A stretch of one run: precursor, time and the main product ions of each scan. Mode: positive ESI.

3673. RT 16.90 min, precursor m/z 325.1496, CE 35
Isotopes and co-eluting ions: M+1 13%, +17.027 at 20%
145.047,3% | 163.080,50% | 181.110,9% | 221.181,4% | 222.963,3% | 268.248,30% | 269.301,100% | 276.933,3% | 282.065,4% | 283.174,5% | 288.733,3% | 297.190,3% | 307.011,28% | 308.198,39%

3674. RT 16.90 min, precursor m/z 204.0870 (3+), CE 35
158.068,42% | 186.048,100%

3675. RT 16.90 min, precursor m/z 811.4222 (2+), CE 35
666.396,14% | 680.408,50% | 681.504,4% | 723.078,12% | 736.819,100% | 737.562,24% | 788.280,15% | 788.978,9% | 793.640,8% | 1066.470,6% | 1164.477,7% | 1165.468,17% | 1166.484,4% | 1222.536,6%

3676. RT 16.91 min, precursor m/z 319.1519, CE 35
259.183,2% | 277.107,100% | 284.150,71% | 301.151,15% | 302.064,19%

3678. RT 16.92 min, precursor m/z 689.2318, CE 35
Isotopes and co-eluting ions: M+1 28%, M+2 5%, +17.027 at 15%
509.134,12% | 513.096,11% | 527.258,22% | 542.260,10% | 561.047,13% | 600.273,26% | 618.344,59% | 633.334,27% | 645.279,100% | 661.332,50% | 670.699,15% | 671.363,47% | 672.384,61% | 673.365,13%

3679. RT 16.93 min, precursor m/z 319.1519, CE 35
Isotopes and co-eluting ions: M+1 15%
234.106,2% | 259.149,2% | 277.131,100% | 284.158,71% | 301.169,17% | 302.115,18%

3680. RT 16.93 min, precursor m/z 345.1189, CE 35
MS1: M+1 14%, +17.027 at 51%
183.091,49% | 248.911,100% | 290.920,40% | 294.733,27% | 300.970,31% | 308.981,45% | 309.720,38% | 313.141,38% | 316.108,58% | 323.842,34% | 326.782,83% | 327.931,46% | 329.936,66% | 335.774,70%

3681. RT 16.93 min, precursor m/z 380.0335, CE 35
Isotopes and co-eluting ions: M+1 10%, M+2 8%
311.904,100%

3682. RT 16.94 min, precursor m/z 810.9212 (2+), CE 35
665.842,9% | 666.558,7% | 679.789,31% | 680.469,30% | 722.555,14% | 736.565,100% | 737.483,11% | 788.115,21% | 793.684,8% | 1065.468,7% | 1164.473,18% | 1165.473,8% | 1221.470,8% | 1222.624,5%

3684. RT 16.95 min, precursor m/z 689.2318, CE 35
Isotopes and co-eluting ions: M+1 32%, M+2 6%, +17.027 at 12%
526.856,21% | 561.261,21% | 600.229,19% | 601.183,15% | 617.518,35% | 618.383,47% | 633.455,30% | 645.394,32% | 653.292,15% | 660.835,15% | 661.496,29% | 670.366,39% | 671.420,100% | 672.375,36%

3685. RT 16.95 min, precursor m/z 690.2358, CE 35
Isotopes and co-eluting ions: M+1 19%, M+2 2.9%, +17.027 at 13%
294.177,34% | 423.112,100% | 497.590,21% | 498.295,23% | 528.069,26% | 561.280,22% | 618.484,18% | 619.364,21% | 634.329,21% | 646.416,96% | 658.501,23% | 662.412,30% | 672.297,97% | 673.354,37%

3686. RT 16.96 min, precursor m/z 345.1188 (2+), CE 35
162.944,19% | 183.053,64% | 231.131,32% | 248.931,64% | 280.281,23% | 291.033,67% | 300.805,41% | 307.981,22% | 309.197,54% | 310.163,48% | 327.230,100% | 328.259,20% | 330.249,35% | 336.036,94%

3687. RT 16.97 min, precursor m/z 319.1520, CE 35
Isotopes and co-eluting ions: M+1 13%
259.145,3% | 277.124,100% | 284.149,82% | 301.117,19% | 302.095,20%

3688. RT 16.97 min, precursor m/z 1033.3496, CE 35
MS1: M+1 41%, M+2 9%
799.404,46% | 871.645,100%

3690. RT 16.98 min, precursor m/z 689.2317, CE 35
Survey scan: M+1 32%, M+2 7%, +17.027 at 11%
513.235,15% | 543.266,17% | 599.520,21% | 600.324,19% | 601.152,16% | 617.186,20% | 618.351,100% | 633.433,34% | 645.432,27% | 652.281,14% | 661.369,26% | 670.401,17% | 671.327,94% | 672.386,43%

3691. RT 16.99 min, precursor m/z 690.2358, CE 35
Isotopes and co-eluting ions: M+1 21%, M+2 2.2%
294.091,26% | 423.025,24% | 498.120,34% | 518.084,19% | 527.848,19% | 528.627,19% | 543.316,18% | 549.675,11% | 602.315,12% | 618.425,17% | 619.353,45% | 634.730,14% | 646.367,13% | 672.282,100%

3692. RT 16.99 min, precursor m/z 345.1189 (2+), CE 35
123.119,25% | 165.079,39% | 183.035,48% | 249.025,68% | 273.146,20% | 291.164,25% | 308.508,26% | 309.435,63% | 316.931,57% | 326.682,35% | 327.394,14% | 328.147,15% | 330.141,31% | 336.228,100%

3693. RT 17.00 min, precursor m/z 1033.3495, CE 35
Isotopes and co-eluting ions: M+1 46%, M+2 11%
479.225,100% | 527.358,36% | 585.298,18% | 975.127,69%

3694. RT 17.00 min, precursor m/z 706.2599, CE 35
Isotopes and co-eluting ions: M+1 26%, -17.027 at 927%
395.479,12% | 514.105,18% | 526.095,15% | 540.887,22% | 543.222,15% | 544.465,36% | 567.152,17% | 574.107,12% | 625.401,13% | 642.365,13% | 662.896,24% | 671.346,16% | 678.324,29% | 688.346,100%

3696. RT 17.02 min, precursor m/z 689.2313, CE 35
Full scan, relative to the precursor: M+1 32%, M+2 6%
527.175,10% | 542.215,8% | 578.340,9% | 599.233,8% | 600.592,10% | 617.347,12% | 618.277,51% | 619.380,11% | 620.449,9% | 633.491,8% | 661.308,22% | 670.353,18% | 671.391,100% | 672.433,25%

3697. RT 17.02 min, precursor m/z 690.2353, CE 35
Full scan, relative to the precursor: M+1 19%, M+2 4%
294.135,29% | 422.988,15% | 498.163,15% | 528.175,13% | 601.328,11% | 615.037,11% | 618.160,18% | 619.174,30% | 646.342,16% | 662.395,18% | 671.707,39% | 672.385,100% | 673.238,32% | 681.527,10%

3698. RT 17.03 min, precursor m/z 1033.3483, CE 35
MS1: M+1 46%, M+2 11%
797.110,31% | 871.247,100%

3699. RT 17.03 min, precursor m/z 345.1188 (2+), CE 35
165.237,22% | 183.109,24% | 231.202,16% | 249.116,100% | 254.897,15% | 291.195,23% | 294.342,18% | 309.014,59% | 315.333,21% | 317.201,19% | 326.760,47% | 327.398,26% | 330.483,50% | 336.209,68%

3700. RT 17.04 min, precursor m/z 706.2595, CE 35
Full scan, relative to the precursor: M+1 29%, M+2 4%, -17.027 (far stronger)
396.320,35% | 513.133,23% | 543.546,47% | 545.134,23% | 574.445,46% | 618.528,26% | 645.827,32% | 662.189,60% | 677.368,29% | 678.837,50% | 686.593,38% | 687.699,48% | 688.460,80% | 690.323,100%

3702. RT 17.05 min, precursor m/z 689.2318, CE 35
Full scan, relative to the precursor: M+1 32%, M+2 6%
506.716,7% | 527.175,24% | 578.275,14% | 583.086,11% | 600.275,12% | 601.311,7% | 617.187,14% | 618.328,80% | 633.344,14% | 645.507,8% | 654.357,8% | 661.370,15% | 671.347,100% | 672.416,34%

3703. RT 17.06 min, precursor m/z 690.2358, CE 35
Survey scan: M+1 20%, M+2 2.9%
423.123,22% | 498.045,46% | 519.998,12% | 528.347,23% | 601.175,11% | 608.511,21% | 615.445,12% | 618.297,22% | 619.218,71% | 629.495,13% | 647.198,12% | 662.283,24% | 672.183,100% | 673.203,51%

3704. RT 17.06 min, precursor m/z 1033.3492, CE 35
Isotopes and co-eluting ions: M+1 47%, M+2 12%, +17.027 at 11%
696.680,89% | 708.951,100% | 741.080,37% | 806.088,42% | 823.254,14% | 834.418,53% | 853.561,58% | 871.213,99% | 943.581,79% | 1015.535,36%

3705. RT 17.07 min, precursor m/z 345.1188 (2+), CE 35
183.143,32% | 231.037,15% | 248.998,57% | 254.626,44% | 273.125,26% | 291.032,29% | 308.381,24% | 309.642,37% | 313.272,19% | 327.005,88% | 330.167,49% | 335.913,100% | 336.864,68% | 600.301,19%

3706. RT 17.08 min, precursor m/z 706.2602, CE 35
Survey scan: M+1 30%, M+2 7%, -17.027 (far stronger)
311.162,10% | 513.577,10% | 514.249,19% | 529.525,54% | 543.419,83% | 544.318,63% | 545.084,10% | 636.877,19% | 677.293,11% | 682.822,9% | 687.201,17% | 688.317,100% | 689.461,12% | 697.404,9%

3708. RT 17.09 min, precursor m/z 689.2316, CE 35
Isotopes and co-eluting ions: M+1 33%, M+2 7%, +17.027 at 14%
503.003,9% | 527.248,21% | 590.413,13% | 600.162,14% | 601.280,17% | 608.458,10% | 618.316,94% | 633.188,20% | 645.182,10% | 654.539,11% | 661.388,31% | 670.795,14% | 671.449,100% | 672.368,52%

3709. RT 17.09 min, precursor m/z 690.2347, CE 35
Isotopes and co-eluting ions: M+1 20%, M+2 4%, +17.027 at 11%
293.990,19% | 423.024,19% | 498.168,36% | 528.191,20% | 600.339,13% | 602.455,15% | 608.743,13% | 618.123,20% | 619.388,62% | 636.223,16% | 662.422,13% | 671.340,28% | 672.265,100% | 673.343,50%

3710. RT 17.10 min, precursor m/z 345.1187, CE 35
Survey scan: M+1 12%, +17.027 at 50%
219.269,5% | 273.289,11% | 274.198,5% | 284.865,8% | 286.797,8% | 298.708,10% | 312.786,6% | 313.844,6% | 327.143,27% | 328.131,12% | 330.162,23% | 330.956,6% | 335.742,66% | 336.379,100%

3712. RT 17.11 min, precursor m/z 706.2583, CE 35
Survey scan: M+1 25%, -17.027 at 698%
310.093,14% | 514.355,39% | 526.307,14% | 529.341,70% | 532.002,15% | 543.574,30% | 544.369,100% | 562.771,14% | 616.448,14% | 618.403,14% | 625.106,27% | 688.297,88% | 689.451,40% | 690.345,12%

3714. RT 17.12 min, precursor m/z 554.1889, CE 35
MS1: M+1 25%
182.170,11% | 200.065,35% | 344.138,9% | 362.128,58% | 380.136,13% | 490.208,3% | 492.275,2% | 508.197,27% | 518.243,11% | 536.180,100%

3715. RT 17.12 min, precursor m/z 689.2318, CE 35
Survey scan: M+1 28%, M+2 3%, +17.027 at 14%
527.190,10% | 543.296,9% | 571.960,8% | 578.408,7% | 600.429,9% | 601.310,10% | 614.375,9% | 615.376,7% | 618.208,67% | 633.382,15% | 661.446,21% | 670.717,12% | 671.348,100% | 672.378,65%

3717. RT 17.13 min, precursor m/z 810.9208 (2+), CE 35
665.813,8% | 666.437,7% | 679.883,35% | 680.526,25% | 722.619,17% | 727.671,6% | 736.537,100% | 737.461,11% | 788.075,19% | 793.202,10% | 1065.383,7% | 1164.462,20% | 1165.562,10% | 1221.436,9%

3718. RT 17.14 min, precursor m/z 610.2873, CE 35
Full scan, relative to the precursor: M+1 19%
195.116,16% | 196.214,8% | 236.150,7% | 365.188,6% | 366.189,11% | 368.273,6% | 369.245,12% | 397.261,57% | 398.244,100% | 436.181,8% | 437.233,13% | 448.180,53% | 449.297,100% | 578.318,41%

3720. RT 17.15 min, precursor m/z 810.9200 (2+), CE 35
665.918,21% | 679.803,54% | 680.446,51% | 722.535,28% | 736.312,100% | 737.079,92% | 788.071,22% | 793.143,10% | 1065.461,12% | 1066.482,8% | 1164.537,33% | 1165.518,13% | 1221.525,14% | 1222.536,8%

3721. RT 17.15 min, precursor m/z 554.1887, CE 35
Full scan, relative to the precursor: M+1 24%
163.137,3% | 182.169,10% | 200.085,34% | 344.144,9% | 362.195,63% | 380.194,14% | 449.368,2% | 490.237,3% | 492.282,3% | 508.249,31% | 518.144,12% | 536.187,100%

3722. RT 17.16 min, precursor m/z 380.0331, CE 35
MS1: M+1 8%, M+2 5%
311.899,100%

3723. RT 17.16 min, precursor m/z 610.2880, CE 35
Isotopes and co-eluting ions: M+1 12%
195.039,14% | 196.171,6% | 236.156,6% | 365.217,6% | 366.266,11% | 368.039,6% | 369.242,12% | 397.207,44% | 398.196,100% | 436.077,7% | 437.246,13% | 448.187,46% | 449.176,99% | 578.198,37%

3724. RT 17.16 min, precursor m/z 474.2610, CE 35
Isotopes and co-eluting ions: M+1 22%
165.143,9% | 222.144,100% | 236.237,7% | 253.198,3% | 293.228,3% | 456.274,10% | 457.251,21%

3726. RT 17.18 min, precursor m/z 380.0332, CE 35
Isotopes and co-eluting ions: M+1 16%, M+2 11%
311.878,100%

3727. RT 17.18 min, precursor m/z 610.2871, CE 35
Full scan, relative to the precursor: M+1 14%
195.094,10% | 196.063,6% | 236.214,7% | 365.265,8% | 366.230,11% | 368.182,6% | 369.276,10% | 397.242,40% | 398.289,97% | 436.140,6% | 437.221,12% | 448.225,51% | 449.204,100% | 578.266,36%

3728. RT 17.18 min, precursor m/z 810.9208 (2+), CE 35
665.756,12% | 666.452,13% | 679.752,49% | 680.495,44% | 722.633,22% | 736.319,100% | 736.967,91% | 788.060,31% | 793.143,12% | 1065.330,13% | 1066.456,7% | 1164.440,24% | 1165.433,16% | 1221.500,10%

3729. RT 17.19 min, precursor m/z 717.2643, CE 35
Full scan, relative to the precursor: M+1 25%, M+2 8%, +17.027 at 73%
359.032,21% | 469.299,100% | 511.427,9% | 524.854,8% | 525.636,11% | 536.993,10% | 552.046,9% | 554.930,50% | 589.651,11% | 652.552,9% | 663.334,12% | 673.472,17% | 685.419,15% | 699.313,27%

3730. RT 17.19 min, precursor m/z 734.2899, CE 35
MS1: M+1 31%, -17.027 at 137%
455.250,6% | 542.299,7% | 560.111,6% | 569.477,4% | 603.419,6% | 637.701,5% | 641.358,4% | 644.817,8% | 687.959,5% | 690.146,7% | 698.248,11% | 702.367,6% | 706.467,7% | 716.304,100%

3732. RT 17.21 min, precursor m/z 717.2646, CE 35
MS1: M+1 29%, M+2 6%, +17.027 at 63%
358.325,16% | 452.263,15% | 469.316,100% | 548.016,20% | 555.103,91% | 583.706,20% | 627.657,18% | 635.839,13% | 636.443,15% | 662.728,14% | 673.288,39% | 681.297,17% | 685.132,21% | 699.091,38%

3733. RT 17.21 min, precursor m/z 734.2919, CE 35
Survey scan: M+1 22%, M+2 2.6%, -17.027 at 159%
472.329,9% | 516.240,4% | 542.138,5% | 575.247,6% | 584.376,7% | 596.234,4% | 603.123,13% | 663.973,4% | 690.575,8% | 698.338,16% | 702.300,21% | 711.095,7% | 716.357,100% | 724.907,5%

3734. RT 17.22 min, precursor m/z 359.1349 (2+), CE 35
163.071,17% | 179.004,19% | 196.932,32% | 305.408,17% | 310.206,25% | 311.027,17% | 313.042,29% | 315.122,17% | 340.508,43% | 341.322,46% | 343.680,72% | 344.306,100% | 350.219,29% | 350.955,86%

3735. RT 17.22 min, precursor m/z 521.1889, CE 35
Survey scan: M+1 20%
359.072,44% | 387.817,35% | 403.278,24% | 416.891,25% | 419.263,21% | 424.898,100% | 433.939,41% | 440.122,29% | 475.333,31% | 489.217,22% | 503.107,87% | 504.453,42% | 511.789,29% | 513.070,50%

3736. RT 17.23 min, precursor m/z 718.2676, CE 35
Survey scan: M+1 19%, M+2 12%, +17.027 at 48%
359.842,11% | 418.696,6% | 524.400,4% | 555.429,5% | 556.155,11% | 557.466,12% | 572.535,6% | 606.930,5% | 647.323,4% | 659.426,4% | 683.305,4% | 686.287,100% | 700.150,52% | 701.396,11%

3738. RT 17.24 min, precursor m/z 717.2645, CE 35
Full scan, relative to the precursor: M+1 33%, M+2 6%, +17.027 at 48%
358.947,38% | 397.160,25% | 456.477,15% | 469.380,30% | 524.134,15% | 524.953,15% | 537.354,46% | 554.973,100% | 636.025,21% | 652.953,16% | 673.375,32% | 685.268,34% | 698.931,74% | 699.578,59%

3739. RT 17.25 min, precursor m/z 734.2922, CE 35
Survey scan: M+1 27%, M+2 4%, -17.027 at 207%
320.135,2% | 514.263,2% | 542.166,5% | 557.883,2% | 572.360,6% | 603.384,4% | 648.621,3% | 698.338,14% | 702.180,5% | 705.946,4% | 716.259,100% | 725.252,6%

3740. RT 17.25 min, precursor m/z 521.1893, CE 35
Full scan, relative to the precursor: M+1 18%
237.125,20% | 260.982,13% | 359.019,52% | 374.214,11% | 413.505,13% | 416.049,19% | 425.117,33% | 440.992,12% | 447.307,14% | 485.157,16% | 489.357,14% | 503.120,100% | 503.987,16% | 504.675,14%

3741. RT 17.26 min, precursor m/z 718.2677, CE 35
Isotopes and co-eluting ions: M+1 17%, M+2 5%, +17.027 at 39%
469.416,5% | 526.090,8% | 538.351,7% | 556.120,19% | 557.409,6% | 587.400,8% | 590.677,5% | 607.202,6% | 647.309,6% | 668.206,5% | 686.405,100% | 700.307,63% | 701.332,16% | 702.231,8%

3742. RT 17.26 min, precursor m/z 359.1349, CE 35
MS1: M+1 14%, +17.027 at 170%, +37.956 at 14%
179.084,33% | 197.148,40% | 239.068,30% | 262.963,55% | 271.089,16% | 287.200,13% | 314.349,19% | 315.389,28% | 316.226,17% | 322.839,100% | 341.061,69% | 344.090,72% | 350.021,75% | 351.207,53%

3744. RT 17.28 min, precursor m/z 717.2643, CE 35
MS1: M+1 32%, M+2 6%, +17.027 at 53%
516.220,45% | 531.149,41% | 555.070,88% | 604.155,20% | 621.463,60% | 627.007,32% | 639.683,43% | 641.400,22% | 667.349,35% | 680.906,28% | 685.562,35% | 688.529,27% | 690.567,19% | 699.411,100%

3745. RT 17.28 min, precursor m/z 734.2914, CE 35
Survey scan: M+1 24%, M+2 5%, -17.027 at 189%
409.473,5% | 512.287,5% | 527.413,4% | 542.312,2% | 554.431,2% | 571.836,3% | 658.280,5% | 698.195,12% | 702.236,2% | 716.398,100% | 717.346,3%

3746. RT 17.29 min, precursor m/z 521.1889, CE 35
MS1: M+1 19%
236.172,100% | 237.256,41% | 268.178,13% | 323.838,9% | 359.192,82% | 424.705,15% | 469.447,7% | 476.279,28% | 477.331,8% | 485.900,7% | 502.594,26% | 503.243,70% | 504.387,33% | 511.764,27%

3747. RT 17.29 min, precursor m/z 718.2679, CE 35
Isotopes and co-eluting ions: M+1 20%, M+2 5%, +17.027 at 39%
389.085,9% | 526.199,15% | 538.133,9% | 544.369,13% | 556.060,21% | 557.332,19% | 612.483,16% | 648.373,9% | 668.384,12% | 673.337,18% | 686.250,100% | 700.302,74% | 701.547,23% | 708.825,9%

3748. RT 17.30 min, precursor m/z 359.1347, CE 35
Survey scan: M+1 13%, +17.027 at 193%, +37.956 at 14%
131.018,12% | 197.078,18% | 242.988,23% | 255.236,17% | 285.334,20% | 313.136,24% | 327.730,34% | 331.129,20% | 335.904,34% | 338.854,20% | 340.420,48% | 341.280,49% | 344.030,100% | 351.013,61%

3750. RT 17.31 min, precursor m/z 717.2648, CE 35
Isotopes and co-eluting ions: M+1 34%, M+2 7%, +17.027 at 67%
537.122,41% | 543.255,38% | 555.276,56% | 572.007,21% | 619.385,29% | 635.657,26% | 645.309,15% | 655.437,15% | 663.170,22% | 685.191,27% | 699.135,100% | 700.090,16% | 701.180,25% | 708.669,20%

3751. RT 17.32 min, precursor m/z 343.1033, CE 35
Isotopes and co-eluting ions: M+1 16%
163.059,14% | 181.067,14% | 215.799,14% | 243.188,12% | 280.069,29% | 281.099,23% | 291.044,21% | 299.013,15% | 301.087,14% | 304.982,21% | 315.938,10% | 325.138,100% | 333.991,61% | 334.974,15%

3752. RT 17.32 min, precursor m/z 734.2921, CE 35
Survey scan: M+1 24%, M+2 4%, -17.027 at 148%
542.469,7% | 558.040,5% | 571.841,8% | 603.425,8% | 640.524,4% | 648.687,4% | 652.761,4% | 658.428,9% | 698.009,15% | 698.623,6% | 702.335,4% | 716.327,100% | 718.633,6% | 725.752,4%

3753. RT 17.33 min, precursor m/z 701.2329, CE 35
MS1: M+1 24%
526.403,11% | 527.420,10% | 539.468,19% | 586.407,13% | 587.410,11% | 608.055,27% | 610.940,14% | 619.887,16% | 626.366,12% | 632.864,13% | 655.307,12% | 657.094,10% | 683.394,100% | 684.342,28%

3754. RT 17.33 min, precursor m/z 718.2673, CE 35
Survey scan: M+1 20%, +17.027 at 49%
334.219,29% | 468.240,14% | 537.897,12% | 556.233,19% | 572.409,11% | 636.836,22% | 647.205,13% | 656.475,11% | 669.328,16% | 672.206,13% | 686.207,83% | 690.995,14% | 693.330,14% | 700.206,100%

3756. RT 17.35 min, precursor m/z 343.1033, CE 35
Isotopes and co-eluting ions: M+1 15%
181.160,86% | 279.292,15% | 283.157,11% | 283.975,13% | 293.230,10% | 298.244,11% | 306.972,29% | 311.044,68% | 315.280,32% | 325.136,100% | 326.068,17% | 334.180,30% | 334.832,35% | 337.378,46%

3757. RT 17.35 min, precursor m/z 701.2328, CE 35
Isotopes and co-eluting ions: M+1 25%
523.849,20% | 527.179,19% | 530.181,25% | 539.127,57% | 557.434,26% | 620.407,54% | 627.004,19% | 631.309,22% | 634.337,25% | 664.055,32% | 683.315,100% | 684.265,59% | 685.416,27% | 691.910,38%

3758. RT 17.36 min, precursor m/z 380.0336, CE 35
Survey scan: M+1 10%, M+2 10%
311.907,100%

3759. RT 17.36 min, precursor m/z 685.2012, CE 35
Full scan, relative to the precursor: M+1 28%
325.037,51% | 342.203,28% | 343.096,58% | 383.235,12% | 486.838,100% | 492.887,11% | 504.319,39% | 505.208,18% | 522.422,77% | 587.768,16% | 604.003,25% | 641.448,20% | 648.668,60% | 666.853,35%

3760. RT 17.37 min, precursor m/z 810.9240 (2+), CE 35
666.061,12% | 679.979,49% | 722.332,9% | 723.046,8% | 736.567,100% | 737.379,10% | 788.036,17% | 793.177,6% | 793.967,4% | 1065.379,6% | 1164.421,16% | 1165.506,9% | 1221.522,6% | 1222.443,4%

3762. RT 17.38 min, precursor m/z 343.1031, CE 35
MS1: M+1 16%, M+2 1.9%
181.045,60% | 251.111,10% | 267.130,13% | 275.030,13% | 279.936,9% | 283.282,27% | 298.866,14% | 301.198,16% | 311.351,25% | 311.974,16% | 325.086,100% | 331.703,16% | 334.180,23% | 334.938,10%

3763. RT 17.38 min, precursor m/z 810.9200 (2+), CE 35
666.105,15% | 680.097,50% | 680.936,6% | 722.570,12% | 736.583,100% | 737.393,9% | 788.039,18% | 793.555,8% | 994.417,5% | 1065.421,9% | 1164.589,16% | 1165.555,9% | 1221.458,6% | 1222.478,5%

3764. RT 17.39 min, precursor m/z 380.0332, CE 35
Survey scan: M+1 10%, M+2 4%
311.965,100%

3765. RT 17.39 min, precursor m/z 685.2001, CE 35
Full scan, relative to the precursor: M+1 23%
324.914,85% | 342.767,95% | 361.353,30% | 480.797,42% | 486.866,43% | 522.733,94% | 604.380,64% | 623.484,36% | 632.433,46% | 645.520,39% | 648.644,34% | 666.777,100% | 667.481,80% | 669.278,64%

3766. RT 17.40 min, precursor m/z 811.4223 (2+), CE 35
666.207,11% | 680.252,56% | 680.946,14% | 722.920,19% | 728.065,8% | 736.784,100% | 737.468,33% | 788.314,19% | 789.084,9% | 793.872,10% | 1066.458,8% | 1164.488,8% | 1165.532,22% | 1222.509,8%

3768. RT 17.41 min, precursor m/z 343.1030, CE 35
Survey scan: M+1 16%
181.063,19% | 221.120,22% | 253.103,17% | 275.138,22% | 280.240,15% | 283.123,15% | 285.040,14% | 299.185,26% | 315.232,13% | 320.878,25% | 324.307,24% | 325.200,100% | 326.221,37% | 334.809,21%

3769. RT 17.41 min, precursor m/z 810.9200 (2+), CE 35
665.995,25% | 680.014,79% | 680.883,8% | 722.586,20% | 736.308,100% | 736.935,75% | 788.131,28% | 793.575,10% | 994.429,6% | 1065.445,13% | 1164.531,28% | 1165.532,16% | 1221.494,11% | 1222.507,6%

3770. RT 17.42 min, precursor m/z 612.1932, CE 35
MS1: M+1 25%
268.095,8% | 399.264,3% | 430.154,5% | 450.046,100%

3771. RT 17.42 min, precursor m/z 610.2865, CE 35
195.072,4% | 236.211,3% | 268.010,3% | 365.426,2% | 366.316,4% | 369.211,2% | 397.222,14% | 398.295,32% | 404.175,21% | 430.158,17% | 437.198,3% | 448.019,100% | 449.216,32% | 578.198,12%

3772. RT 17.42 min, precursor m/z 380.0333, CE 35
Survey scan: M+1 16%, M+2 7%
311.972,100%

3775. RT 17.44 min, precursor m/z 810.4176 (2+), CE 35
666.053,21% | 679.840,58% | 680.484,26% | 722.657,18% | 727.648,9% | 736.355,100% | 737.095,65% | 787.828,20% | 788.479,21% | 793.221,10% | 1065.399,13% | 1164.552,30% | 1165.581,18% | 1221.462,10%

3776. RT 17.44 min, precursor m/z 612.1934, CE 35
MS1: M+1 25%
268.119,8% | 399.333,2% | 430.075,5% | 450.157,100%

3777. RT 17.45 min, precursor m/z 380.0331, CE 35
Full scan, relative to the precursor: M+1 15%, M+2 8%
311.926,100%

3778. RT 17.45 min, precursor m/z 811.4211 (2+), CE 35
666.158,11% | 666.938,6% | 680.223,44% | 680.968,15% | 722.849,14% | 736.817,100% | 737.538,31% | 788.503,24% | 793.666,12% | 1066.481,7% | 1164.635,8% | 1165.574,17% | 1166.615,5% | 1222.506,9%

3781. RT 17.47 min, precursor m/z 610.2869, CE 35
195.231,7% | 236.223,4% | 366.266,6% | 368.188,4% | 369.269,7% | 397.264,22% | 398.278,45% | 404.219,19% | 430.075,17% | 437.191,6% | 448.055,100% | 449.161,45% | 578.275,17% | 592.250,4%

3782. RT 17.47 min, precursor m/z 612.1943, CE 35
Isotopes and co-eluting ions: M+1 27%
268.115,7% | 399.274,3% | 430.044,5% | 450.122,100%

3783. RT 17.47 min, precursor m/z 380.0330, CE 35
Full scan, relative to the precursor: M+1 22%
311.934,100%

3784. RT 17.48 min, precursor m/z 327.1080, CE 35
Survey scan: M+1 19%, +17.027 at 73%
163.111,14% | 165.124,19% | 175.067,28% | 177.199,14% | 214.952,22% | 233.132,16% | 250.912,100% | 263.056,15% | 269.217,13% | 283.101,51% | 284.151,41% | 309.125,36% | 317.985,65% | 318.990,19%

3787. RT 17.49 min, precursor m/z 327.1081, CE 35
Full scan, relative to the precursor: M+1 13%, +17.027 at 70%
133.100,22% | 165.064,13% | 175.106,30% | 215.022,14% | 244.851,11% | 250.954,100% | 269.276,13% | 270.250,13% | 283.192,21% | 284.113,43% | 290.943,13% | 299.036,12% | 309.182,45% | 318.230,11%

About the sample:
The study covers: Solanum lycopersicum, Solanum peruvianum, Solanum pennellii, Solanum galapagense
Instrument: LTQ-FT (Thermo Fisher Scientific)
Sample: cultivar: LA1777; organism: Solanum habrochaites; tissue: fruit
Title: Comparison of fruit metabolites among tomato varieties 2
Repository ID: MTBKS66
